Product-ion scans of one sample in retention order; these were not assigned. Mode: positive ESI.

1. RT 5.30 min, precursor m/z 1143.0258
peak 183.1526 137
peak 185.0944 256
peak 211.1455 352
peak 226.1194 372
peak 268.1309 781
peak 286.1418 1000
peak 323.1717 199
peak 353.2227 119
peak 363.2038 175
peak 371.2309 352
peak 381.2129 688
peak 382.2206 110
peak 388.1687 108
peak 399.2247 677
peak 400.2307 155
peak 415.2341 228
peak 436.2558 192
peak 470.2452 159
peak 507.2254 276
peak 598.3002 129
peak 624.3716 122
peak 737.4027 336
peak 738.4064 148
peak 909.4995 118
peak 910.0034 123
peak 917.4885 129
peak 917.9836 113
peak 1060.5778 221

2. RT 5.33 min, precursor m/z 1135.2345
peak 101.0705 112
peak 183.1504 313
peak 185.0933 92
peak 211.1449 289
peak 226.1198 408
peak 268.1299 322
peak 286.1406 356
peak 323.1715 394
peak 339.2033 117
peak 371.2324 200
peak 381.2143 303
peak 388.1700 106
peak 399.2254 318
peak 415.2363 375
peak 416.2407 128
peak 436.2571 410
peak 440.2508 128
peak 507.2319 119
peak 511.2931 201
peak 533.3083 104
peak 598.3005 137
peak 624.3721 117
peak 737.4004 1000
peak 738.4026 392
peak 739.4026 131
peak 946.5340 93
peak 1059.6190 205
peak 1060.6055 165

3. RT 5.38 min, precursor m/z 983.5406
peak 183.1503 496
peak 203.1403 109
peak 211.1448 255
peak 226.1194 178
peak 300.1927 1000
peak 301.1956 233
peak 324.2267 105
peak 337.1520 538
peak 340.1663 160
peak 413.2785 90
peak 434.2101 126
peak 453.2490 200
peak 473.2452 129
peak 519.2922 315
peak 520.2970 87
peak 547.2897 606
peak 548.2952 197
peak 550.3131 105
peak 566.3380 170
peak 578.2977 98
peak 632.3807 135
peak 636.3162 110
peak 660.3734 559
peak 661.3792 155
peak 683.3798 118
peak 823.4337 155
peak 824.4443 94
peak 846.4473 138

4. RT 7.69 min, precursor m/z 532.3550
peak 317.1679 361
peak 319.1040 671
peak 335.1945 347
peak 375.1725 1000
peak 376.1727 534
peak 431.2346 626

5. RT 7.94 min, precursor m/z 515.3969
peak 95.0864 52
peak 112.0283 220
peak 131.0019 145
peak 149.0139 136
peak 223.0501 237
peak 231.1447 558
peak 240.1494 107
peak 295.1917 125
peak 313.2083 173
peak 313.2737 72
peak 314.2102 86
peak 331.2153 292
peak 332.2289 54
peak 349.2289 52
peak 350.2588 1000
peak 350.7622 554
peak 351.2552 85
peak 352.2469 39
peak 387.2445 342
peak 388.2427 79
peak 405.2527 97

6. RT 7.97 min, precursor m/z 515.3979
peak 95.0843 60
peak 112.0298 263
peak 121.0330 92
peak 131.0037 83
peak 149.0120 107
peak 205.0391 51
peak 223.0509 282
peak 231.1454 515
peak 240.1483 74
peak 295.1946 87
peak 313.2060 293
peak 313.2756 57
peak 331.2181 478
peak 349.2253 64
peak 350.2585 1000
peak 350.7581 472
peak 351.2620 192
peak 352.2588 60
peak 387.2448 428
peak 388.2532 99
peak 405.2551 68

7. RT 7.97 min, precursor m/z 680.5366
peak 350.2595 111
peak 350.7606 47
peak 353.2677 1000
peak 354.2714 150

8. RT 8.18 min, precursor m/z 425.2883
peak 365.1064 152
peak 366.1168 33
peak 425.2887 1000

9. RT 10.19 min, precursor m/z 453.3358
peak 187.0378 1000
peak 188.0411 106
peak 453.3314 178

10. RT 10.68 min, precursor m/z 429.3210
peak 163.1144 55
peak 165.0917 133
peak 311.2951 58
peak 365.1031 51
peak 427.2965 56
peak 427.3402 168
peak 429.3201 1000

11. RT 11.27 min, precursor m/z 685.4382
peak 685.4359 1000

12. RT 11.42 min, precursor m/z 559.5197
peak 557.4333 20
peak 559.5182 1000

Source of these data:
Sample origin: Homo sapiens
Instrument: maXis
Preparation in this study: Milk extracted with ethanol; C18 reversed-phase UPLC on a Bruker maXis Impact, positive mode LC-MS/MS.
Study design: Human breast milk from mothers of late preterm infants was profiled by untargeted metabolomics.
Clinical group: healthy
Extract: ethanol
Material: breast milk
Method: C18 RP-UPLC, positive mode, Bruker maXis Impact
